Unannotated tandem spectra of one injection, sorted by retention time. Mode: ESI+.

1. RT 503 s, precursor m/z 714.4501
714.449 100
711.502 6
287.148 5
710.483 5
641.347 4
479.214 4
199.092 4
232.091 4
642.362 4
435.225 3
525.745 3
479.256 3
89.054 3
90.969 3
537.365 3
391.196 3
463.367 3
354.941 2

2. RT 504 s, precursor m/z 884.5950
884.597 100
233.190 25
133.085 23
867.593 18
343.195 15
351.921 14
260.959 13
868.557 13
321.246 12
731.236 12
375.201 11
481.732 11
868.500 11
869.619 10
90.056 10
412.837 10
459.732 10
505.056 9

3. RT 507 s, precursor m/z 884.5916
884.596 100
89.055 20
233.195 16
277.219 13
867.562 13
133.084 12
177.111 8
259.208 8
703.810 7
868.593 6
191.112 6
341.125 6
550.806 6
648.794 5
194.105 5
87.040 4
147.079 4
323.181 4

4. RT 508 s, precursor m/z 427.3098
165.093 100
315.186 79
271.152 50
133.081 49
233.194 39
278.113 31
89.055 30
321.221 30
319.901 28
227.129 26
177.112 25
315.121 25
135.108 23
408.306 23
262.920 22
392.867 22
425.194 22
357.214 19

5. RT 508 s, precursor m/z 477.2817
477.284 100
417.156 18
338.203 18
210.111 16
232.140 15
475.266 15
474.330 14
261.967 13
283.875 12
387.793 12
414.221 12
277.212 11
102.068 10
305.085 10
321.241 10
117.087 10
275.244 10
163.055 9

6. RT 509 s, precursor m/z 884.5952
884.591 100
233.194 14
868.564 11
867.562 10
89.054 8
262.997 7
277.219 7
255.158 7
843.943 7
882.536 6
209.108 5
609.839 5
321.240 5
176.105 5
552.318 5
287.157 5
637.462 5
686.404 5

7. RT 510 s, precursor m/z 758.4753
758.479 100
754.519 11
755.519 7
507.280 7
756.532 5
737.506 5
513.622 5
688.391 5
315.184 4
169.082 4
714.487 4
480.249 4
232.094 4
188.069 4
84.040 4
135.086 4
364.860 4
378.127 4

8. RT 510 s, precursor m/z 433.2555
433.260 100
431.246 9
165.093 8
254.145 5
158.960 4
268.992 4
283.841 4
415.261 3
343.229 3
407.187 3
237.132 3
93.069 3
166.090 3
321.121 3
328.859 3
389.849 3
199.126 3
218.101 3

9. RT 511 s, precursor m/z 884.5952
884.594 100
867.554 17
89.054 12
233.189 11
435.220 8
131.062 8
380.209 8
121.048 7
701.705 7
313.281 6
874.228 6
360.817 6
536.317 6
682.187 6
177.110 6
760.749 6
723.142 6
842.001 6

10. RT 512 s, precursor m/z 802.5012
802.500 100
798.556 24
799.548 9
233.180 6
338.965 5
708.811 5
391.214 5
243.124 5
347.165 5
145.024 5
480.241 5
730.433 5
450.880 4
463.259 4
490.678 4
548.826 4
729.430 4
141.048 4

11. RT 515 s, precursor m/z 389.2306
387.219 100
387.726 49
365.686 44
283.174 41
89.057 30
177.106 29
358.352 27
373.094 27
223.129 26
332.987 26
334.918 26
241.043 25
262.075 25
300.939 25
318.880 23
347.022 23
233.058 22

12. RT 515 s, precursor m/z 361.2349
361.239 100
330.943 9
246.951 7
273.893 7
275.047 7
204.993 6
198.956 4
289.131 4

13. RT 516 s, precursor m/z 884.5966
884.607 100
177.117 48
524.247 22
559.407 20
89.057 19
867.602 19
287.164 17
557.746 17
308.079 17
818.441 17
408.208 16
259.206 15
277.217 15
285.173 14
303.231 14
717.459 14
233.177 13
551.283 13

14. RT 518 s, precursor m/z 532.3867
532.391 100
515.360 72
403.232 24
516.364 21
233.189 18
133.083 15
277.217 14
177.110 10
121.061 9
89.056 8
234.194 7
135.078 6
517.373 5
147.073 5
163.105 3
165.085 3
90.059 3
221.139 3

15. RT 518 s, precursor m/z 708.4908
708.496 100
233.188 22
691.472 19
277.215 14
133.083 11
692.461 11
89.055 8
121.065 7
147.077 5
479.245 3
279.214 3
693.477 3
278.225 3
87.038 3
209.117 2
234.195 2
327.205 2
700.525 2

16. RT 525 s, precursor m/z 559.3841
559.390 100
277.219 42
177.108 27
89.054 22
133.079 22
209.120 18
447.271 18
283.175 16
353.224 14
552.846 12
535.503 11
260.169 10
292.007 10
303.137 10
487.242 10
491.769 10
121.064 10
200.124 10

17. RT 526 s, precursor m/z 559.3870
559.388 100
321.247 44
447.265 37
277.217 33
177.111 31
448.263 31
233.190 27
403.230 27
89.056 20
221.142 18
211.132 16
278.218 16
556.320 15
198.078 14
552.881 13
275.211 13
488.291 13
259.201 12

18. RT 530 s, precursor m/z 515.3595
515.366 100
277.216 52
403.234 49
177.125 28
233.197 26
210.135 20
209.119 18
397.248 18
505.307 17
483.781 17
404.242 15
195.121 15
452.778 14
253.142 13
101.094 13
256.161 12
354.886 12
165.089 12

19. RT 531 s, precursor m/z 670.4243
670.425 100
155.069 6
234.196 4
597.330 3
303.143 3
611.884 3
169.072 3
668.392 3
611.596 3
171.061 3
377.208 2
625.261 2
278.938 2
359.193 2
202.078 2
199.078 2
243.120 2
435.220 2

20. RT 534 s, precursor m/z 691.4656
691.471 100
277.213 82
175.100 70
321.239 64
133.084 56
177.111 56
221.140 56
147.075 51
278.218 50
89.055 49
579.312 37
316.910 36
265.182 35
233.190 34
184.940 33
253.145 32
303.231 30
458.201 30

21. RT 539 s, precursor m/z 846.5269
846.527 100
808.004 13
773.415 11
842.592 11
807.963 9
842.276 8
149.098 7
497.840 7
808.412 7
505.380 6
553.303 6
723.174 6
843.581 6
167.087 6
802.932 6
207.049 6
277.219 6
639.351 6

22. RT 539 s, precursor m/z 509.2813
509.284 100
199.126 20
507.297 16
342.914 14
133.082 13
264.063 13
469.170 13
459.109 12
489.300 12
327.199 12
164.104 11
463.270 11
290.145 11
374.150 10
385.951 10
375.169 10
404.116 10
455.388 10

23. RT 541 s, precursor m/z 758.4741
758.473 100
755.522 6
507.275 5
278.221 4
673.164 4
716.710 4
754.512 4
243.121 4
547.602 4
134.088 4
419.214 3
145.083 3
171.054 3
201.055 3
253.151 3
685.397 3
127.036 3
201.100 3

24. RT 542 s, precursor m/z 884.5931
884.589 100
89.055 48
277.212 35
133.090 20
867.566 20
233.187 18
561.081 18
755.396 18
227.125 16
87.042 15
421.235 15
828.662 15
307.175 15
161.104 14
233.076 14
643.265 14
135.075 14
243.119 14

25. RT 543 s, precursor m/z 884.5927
884.592 100
233.186 30
610.817 15
209.118 14
528.391 14
841.115 13
165.105 11
156.017 11
219.122 11
461.307 11
485.291 11
817.454 11
121.051 10
442.253 10
881.451 10
193.122 10
416.912 10
561.778 10

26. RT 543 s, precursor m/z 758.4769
758.472 100
287.139 6
133.090 5
278.228 5
291.234 4
755.540 4
157.051 4
279.224 4
685.385 4
331.171 3
646.346 3
199.091 3
346.823 3
479.237 3
135.115 3
148.076 3
335.877 3
528.798 3

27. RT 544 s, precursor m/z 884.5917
884.591 100
867.560 15
89.057 9
868.591 7
150.063 6
265.167 6
769.417 4
135.075 4
166.092 4
221.029 4
717.203 4
87.040 4
753.290 4
156.933 4
233.191 4
529.320 4
133.082 4
221.132 4

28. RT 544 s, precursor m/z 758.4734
758.474 100
754.517 8
685.370 7
347.164 5
755.527 5
199.088 4
287.151 4
607.633 3
740.352 3
303.141 3
655.445 3
488.793 3
257.135 3
523.283 3
756.930 3
127.032 3
134.101 3
507.277 3

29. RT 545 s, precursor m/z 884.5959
884.592 100
233.188 18
133.086 13
277.216 8
867.574 8
121.064 7
259.195 6
140.988 5
836.821 5
882.476 5
89.054 5
89.043 4
295.216 4
868.565 4
353.019 4
287.148 4
377.912 4
562.404 4

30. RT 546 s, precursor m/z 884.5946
884.594 100
277.218 15
89.056 15
233.191 12
147.080 9
867.535 9
603.354 7
131.064 7
133.084 7
134.084 6
761.752 6
332.781 6
597.135 6
277.097 5
704.726 5
743.636 5
107.067 5
737.489 5

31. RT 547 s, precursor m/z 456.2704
456.273 100
155.101 23
389.211 22
147.086 21
249.118 19
282.181 16
121.109 15
388.689 15
387.994 12
430.879 12
304.190 12
91.073 11
311.261 11
445.291 11
113.126 11
297.936 10
309.194 10
341.189 10

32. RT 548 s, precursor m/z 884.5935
884.599 100
89.054 17
277.214 14
816.499 10
121.061 9
653.197 9
133.079 9
370.243 9
219.125 8
247.208 8
683.243 8
430.867 7
867.557 7
177.113 7
233.188 7
167.005 7
237.131 7
629.428 7

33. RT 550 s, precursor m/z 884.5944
884.598 100
277.215 27
133.081 18
89.054 14
867.573 14
233.189 13
554.994 12
93.065 12
757.499 11
492.961 10
579.320 10
578.764 9
639.347 9
234.189 9
567.136 9
147.072 8
210.115 8
402.077 8

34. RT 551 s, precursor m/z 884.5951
884.597 100
87.039 15
277.220 12
165.091 9
255.170 8
867.537 8
547.193 7
192.101 7
135.076 7
497.365 7
463.262 7
115.036 6
420.842 6
89.054 6
107.060 6
233.195 6
320.851 6
868.585 6

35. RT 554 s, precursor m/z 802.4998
802.499 100
798.542 11
215.090 9
301.164 8
551.302 7
147.079 7
121.054 6
575.384 5
87.020 5
164.114 5
271.146 5
260.118 5
800.558 4
200.097 4
213.160 4
347.165 4
150.996 4
135.080 4

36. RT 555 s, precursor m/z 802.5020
802.500 100
798.543 9
797.536 5
798.476 5
177.114 5
799.561 5
303.145 4
395.883 4
561.789 4
800.559 4
495.725 4
551.244 4
133.080 4
785.271 4
172.060 3
243.126 3
397.203 3
419.216 3

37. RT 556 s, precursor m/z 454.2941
451.293 100
407.208 74
210.115 72
121.062 64
166.103 64
452.283 57
408.356 51
232.128 48
452.733 46
161.045 44
408.206 41
442.799 41
134.089 39
451.233 39
117.086 38
451.381 38
221.097 36
257.139 33

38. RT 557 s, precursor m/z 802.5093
802.503 100
798.563 15
729.423 9
127.032 8
375.206 7
352.842 7
167.112 6
761.016 6
463.222 6
184.069 6
507.272 6
376.843 5
360.944 5
134.091 4
185.891 4
234.187 4
259.202 4
337.114 4

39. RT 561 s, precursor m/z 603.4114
603.417 100
89.056 58
233.191 50
177.112 31
321.240 26
283.178 24
491.290 17
277.222 15
322.247 15
492.288 14
107.083 14
134.087 13
191.098 13
278.180 13
535.214 13
221.144 12
87.037 11
147.080 11

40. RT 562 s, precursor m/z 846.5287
846.526 100
842.559 22
843.578 15
177.115 11
843.630 11
774.436 11
595.332 11
841.548 11
800.310 10
311.248 9
420.232 9
317.112 9
808.035 9
807.979 9
561.119 9
611.332 8
106.939 8
313.277 8

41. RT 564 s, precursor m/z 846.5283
846.529 100
842.574 19
595.331 13
843.591 11
519.414 8
807.987 8
225.865 7
271.069 7
277.219 7
704.136 7
633.358 6
147.114 6
200.101 6
216.099 6
271.142 6
391.196 6
506.821 6
332.411 5

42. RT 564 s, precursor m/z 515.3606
515.365 100
277.220 39
403.238 38
177.109 37
133.087 27
233.193 24
321.246 23
404.241 18
121.063 16
134.088 16
252.165 14
221.137 13
166.084 13
107.069 12
149.099 11
428.799 11
512.964 11
308.897 11

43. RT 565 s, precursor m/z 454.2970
451.292 100
443.791 62
177.109 60
260.171 56
239.130 47
443.288 47
452.294 46
133.086 44
233.193 44
89.052 41
107.050 40
195.118 38
206.151 38
389.726 38
166.102 35
210.119 34
220.079 34
278.119 34

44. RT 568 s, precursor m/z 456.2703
456.272 100
453.773 24
188.103 19
363.179 17
232.120 14
277.218 14
133.087 13
144.066 13
272.937 13
282.878 12
315.184 12
446.264 12
192.874 11
199.090 11
353.686 11
451.238 11
135.119 9
89.057 9

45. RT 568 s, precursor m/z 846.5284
846.528 100
844.589 17
842.578 14
279.215 12
232.086 11
161.116 10
304.151 9
482.134 9
131.083 9
375.216 9
453.856 9
806.965 8
95.077 8
117.068 8
807.995 8
557.799 8
739.417 8
287.153 7

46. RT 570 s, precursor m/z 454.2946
451.299 100
345.986 36
133.084 36
188.105 32
166.089 26
210.121 26
343.911 25
113.127 24
336.184 24
389.225 24
87.036 21
233.199 21
304.188 21
388.255 21
421.151 21
415.252 19
89.053 18
167.099 18

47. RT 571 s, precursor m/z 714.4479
714.448 100
711.513 7
710.507 6
463.249 6
233.191 4
287.150 4
479.246 4
171.058 4
391.197 4
199.088 3
601.319 3
641.351 2
218.073 2
127.036 2
159.106 2
172.065 2
543.136 2
220.074 2

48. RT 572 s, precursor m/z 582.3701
582.370 100
579.426 5
567.466 4
509.275 4
243.125 3
133.083 3
579.309 3
218.076 2
347.169 2
469.247 2
580.690 2
202.082 2
85.097 2
221.136 2
375.194 2
580.335 2
226.955 2
89.053 2

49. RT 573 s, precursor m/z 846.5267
846.526 100
842.597 24
842.559 21
273.242 10
843.581 10
658.809 9
713.454 9
199.081 8
611.314 8
807.982 8
507.274 7
603.351 7
677.641 7
645.700 6
80.946 6
346.194 6
355.828 6
663.374 6

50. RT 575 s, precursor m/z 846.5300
846.525 100
842.586 37
277.229 11
523.271 11
89.056 11
215.086 11
315.174 11
395.193 11
641.407 11
131.065 10
318.162 10
843.575 10
272.141 9
303.151 8
715.316 8
191.109 8
449.844 8
508.290 8

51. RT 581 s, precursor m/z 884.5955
884.588 100
277.217 13
233.185 12
121.063 8
867.582 8
868.573 7
147.080 7
234.182 7
157.088 6
421.238 6
577.760 6
234.220 6
233.220 5
374.013 5
817.432 5
827.936 5
760.459 5
133.082 4

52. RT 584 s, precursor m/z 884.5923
884.603 100
89.050 26
234.199 14
165.089 13
277.216 11
233.188 11
375.194 10
107.087 9
331.163 9
229.001 8
287.138 8
688.785 8
868.466 8
117.084 8
154.965 8
817.739 8
866.093 8
147.071 7

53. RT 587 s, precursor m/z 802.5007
802.507 100
479.248 14
798.528 12
463.253 9
800.536 6
89.057 6
489.213 6
551.302 5
735.742 5
391.200 4
685.394 4
759.595 4
232.194 4
331.160 4
446.788 4
134.088 4
552.276 4
653.179 4

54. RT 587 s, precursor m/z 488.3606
471.333 100
488.363 77
359.210 57
472.335 32
233.194 28
277.217 23
133.084 20
165.089 15
89.056 13
121.063 13
177.112 11
234.196 8
360.212 6
473.340 6
278.220 5
135.080 5
149.137 4
273.168 4

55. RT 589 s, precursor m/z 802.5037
802.502 100
799.571 11
798.538 8
391.202 5
551.297 4
233.183 4
278.222 4
171.062 4
385.205 4
523.274 4
89.055 3
199.095 3
480.264 3
202.075 3
410.972 3
799.469 3
86.056 3
147.083 3

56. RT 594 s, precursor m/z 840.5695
840.567 100
823.539 8
233.189 7
133.083 7
824.537 6
89.055 6
277.207 4
199.096 4
825.551 4
273.123 3
595.349 3
175.093 3
561.884 3
150.103 3
169.067 3
752.102 2
823.598 2
276.243 2

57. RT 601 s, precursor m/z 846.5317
846.530 100
842.572 13
233.180 10
331.178 9
808.003 8
227.149 7
287.150 6
297.128 6
667.432 6
177.037 6
136.081 5
337.915 5
524.264 5
843.607 5
234.195 5
354.233 5
279.217 5
684.434 5

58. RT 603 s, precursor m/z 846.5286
846.529 100
842.593 13
165.094 7
843.586 6
807.994 6
757.479 5
243.109 5
595.439 5
844.927 5
306.165 4
523.273 4
825.552 4
842.532 4
678.734 4
156.076 4
234.191 4
355.206 4
377.200 4

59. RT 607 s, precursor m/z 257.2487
257.249 100
201.180 23
85.097 17
83.080 15
147.090 12
145.117 10
145.012 10
182.068 9
145.135 8
101.047 8
251.911 8
103.071 8
171.977 7
239.146 5

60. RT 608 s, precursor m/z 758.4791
758.477 100
755.521 5
754.525 5
738.442 4
234.197 4
262.102 3
691.244 3
215.090 3
347.170 3
523.282 3
119.083 3
737.509 3
754.473 3
645.306 3
649.678 3
685.378 2
713.117 2
481.734 2

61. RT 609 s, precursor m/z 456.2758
456.271 100
133.083 34
166.090 25
233.188 22
89.053 16
389.221 16
453.258 14
195.113 12
246.054 11
222.945 11
271.154 11
254.141 11
177.095 10
275.226 10
426.885 10
277.223 9
113.128 8
445.284 8

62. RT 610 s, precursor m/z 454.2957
177.112 100
451.297 86
452.296 80
389.229 62
121.063 51
259.119 49
199.101 42
452.242 41
254.140 39
445.802 39
454.298 38
254.829 36
353.999 36
445.279 36
324.251 33
363.183 33
133.082 32
389.711 32

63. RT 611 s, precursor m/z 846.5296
846.527 100
842.572 36
595.332 10
243.118 10
264.158 6
375.171 6
597.330 6
635.744 6
759.086 6
802.676 6
202.078 6
420.219 6
414.764 6
843.335 6
87.039 6
579.402 6
246.112 5
783.481 5

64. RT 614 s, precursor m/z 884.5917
884.594 100
233.189 34
277.214 31
133.087 30
89.055 13
868.576 12
147.073 12
177.108 11
231.175 11
867.576 10
235.123 9
278.232 9
771.333 8
216.081 8
520.866 8
149.071 8
463.186 8
234.192 7

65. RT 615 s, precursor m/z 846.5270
846.528 100
842.570 29
808.002 9
843.580 7
463.787 6
844.964 6
179.125 5
419.201 5
756.853 5
132.051 5
259.119 5
521.419 5
271.150 5
303.134 5
281.104 5
347.161 5
595.323 5
217.165 4

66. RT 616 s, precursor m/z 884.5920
884.590 100
233.190 26
89.055 23
133.083 11
277.219 10
147.079 8
868.569 7
119.042 6
177.116 6
547.440 6
113.126 6
194.127 5
234.196 5
217.166 5
279.156 5
375.381 5
275.237 4
632.206 4

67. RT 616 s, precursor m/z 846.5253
846.522 100
842.583 23
808.020 9
431.964 7
326.038 6
649.927 6
772.489 6
259.117 6
696.379 5
843.561 5
774.459 5
792.595 5
227.131 5
825.548 5
236.033 4
525.017 4
561.222 4
806.440 4

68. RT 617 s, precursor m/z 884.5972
884.591 100
277.210 17
867.571 9
233.185 8
89.053 7
121.067 5
163.110 5
166.124 5
147.080 5
730.643 5
133.083 4
211.071 4
673.954 4
713.455 4
269.816 4
337.131 4
447.729 4
221.140 4

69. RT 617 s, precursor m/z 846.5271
846.525 100
842.589 25
199.094 10
808.021 10
507.274 9
713.837 9
774.436 9
844.559 8
139.013 8
359.158 7
175.094 7
508.309 7
227.135 7
843.548 7
410.764 6
433.015 6
758.742 6
133.083 6

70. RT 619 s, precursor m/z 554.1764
371.101 100
223.065 68
225.044 57
355.069 44
372.100 39
300.069 39
299.061 33
266.999 24
297.085 24
551.320 23
281.051 17
224.068 16
285.028 16
445.123 16
89.052 15
359.030 12
285.015 12
552.327 12

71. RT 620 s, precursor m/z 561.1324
559.133 100
561.135 45
559.384 44
133.086 27
277.215 24
89.055 15
177.110 11
447.258 9
233.189 9
303.243 8
403.226 7
448.262 6
121.053 6
321.237 6
515.372 6
253.147 6
559.206 6
149.098 5

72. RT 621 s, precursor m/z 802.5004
802.501 100
798.549 16
799.546 8
184.083 5
729.409 4
171.064 4
391.199 4
243.121 4
271.143 4
669.415 4
287.150 3
347.163 3
375.203 3
271.165 3
523.257 3
135.078 3
247.209 3
260.124 3

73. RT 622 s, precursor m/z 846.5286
846.527 100
842.567 19
843.583 11
243.123 7
808.012 7
391.208 6
595.323 5
321.174 5
453.090 5
664.797 5
222.119 5
331.153 5
595.144 5
611.321 5
192.149 4
713.436 4
177.117 4
452.923 4

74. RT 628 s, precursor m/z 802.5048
802.500 100
798.552 12
799.543 6
800.510 5
423.756 4
479.257 4
262.102 4
479.242 4
551.312 4
797.553 4
799.435 4
307.142 4
273.115 4
89.058 4
688.407 4
781.548 4
88.046 3
155.065 3

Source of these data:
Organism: Citrus sinensis
MS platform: maXis 4G
Sample: material: leaf; extract: ethanol (100%)
Title: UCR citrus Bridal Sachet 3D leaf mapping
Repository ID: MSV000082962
